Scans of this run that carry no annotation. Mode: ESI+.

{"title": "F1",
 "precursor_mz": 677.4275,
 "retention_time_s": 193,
 "msms": [[89.059,24],[121.068,14],[209.118,18],[233.193,63],[277.210,100],[616.175,16],[617.199,94]]}

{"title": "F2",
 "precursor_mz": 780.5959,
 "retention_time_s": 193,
 "msms": [[133.082,1],[134.087,1],[268.185,1],[537.323,1],[538.321,2],[649.444,2],[650.423,1],[650.455,3],[651.459,6],[720.444,2],[762.477,1],[762.583,1],[763.576,6],[780.597,100]]}

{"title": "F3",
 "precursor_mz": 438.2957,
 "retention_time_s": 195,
 "msms": [[97.099,2],[113.001,14],[169.026,55],[421.272,100],[438.290,3]]}

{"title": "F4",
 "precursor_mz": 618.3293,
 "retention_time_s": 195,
 "msms": [[57.073,3],[121.065,4],[133.090,3],[165.092,3],[191.108,3],[209.118,2],[233.189,6],[235.135,2],[277.212,7],[291.198,3],[497.780,2],[553.842,5],[555.349,2],[618.329,100]]}

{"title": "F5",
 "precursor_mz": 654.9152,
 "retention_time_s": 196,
 "msms": [[273.215,4],[277.214,12],[353.191,2],[383.271,9],[525.180,11],[637.275,12],[637.322,39],[638.335,26],[654.921,100]]}

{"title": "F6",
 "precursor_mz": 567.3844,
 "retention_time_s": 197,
 "msms": [[57.072,2],[89.059,4],[121.064,10],[133.093,4],[165.088,8],[177.108,2],[453.766,5],[567.386,100]]}

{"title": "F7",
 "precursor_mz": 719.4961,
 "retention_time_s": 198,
 "msms": [[88.118,2],[659.292,100],[719.505,13]]}

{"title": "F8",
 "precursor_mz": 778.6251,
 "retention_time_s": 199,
 "msms": [[133.086,12],[177.111,9],[277.217,8],[278.219,7],[389.342,6],[390.347,9],[391.347,5],[536.316,8],[537.318,7],[647.437,5],[648.438,28],[649.443,80],[760.563,11],[761.569,100]]}

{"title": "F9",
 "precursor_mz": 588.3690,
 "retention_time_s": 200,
 "msms": [[119.050,5],[165.089,8],[177.110,4],[233.191,8],[249.092,9],[308.226,6],[403.747,7],[458.314,14],[459.317,7],[471.323,5],[515.354,10],[571.445,8],[571.469,8],[588.377,100]]}

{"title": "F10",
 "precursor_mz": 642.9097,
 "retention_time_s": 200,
 "msms": [[57.073,38],[89.064,53],[121.065,47],[122.071,44],[135.082,46],[147.067,53],[233.191,100],[278.219,51],[280.167,30],[319.181,39],[577.365,32],[577.863,32],[602.389,43],[640.391,33]]}

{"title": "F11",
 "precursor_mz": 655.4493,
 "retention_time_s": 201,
 "msms": [[277.214,3],[393.088,2],[526.182,4],[582.240,3],[638.311,100],[655.450,32]]}

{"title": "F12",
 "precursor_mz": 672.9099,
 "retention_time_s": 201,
 "msms": [[89.060,4],[165.094,40],[381.228,24],[399.230,8],[560.395,59],[672.908,100]]}

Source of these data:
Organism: Rattus norvegicus
Treatment: 10 minutes exercise
Method: positive mode
Material: isolated skeletal muscle mitochondria (gastrocnemius)
Strain: low capacity runner (LCR)
Data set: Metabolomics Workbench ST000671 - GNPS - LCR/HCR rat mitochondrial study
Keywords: Metabolomics Workbench, ST000671, MS analysis
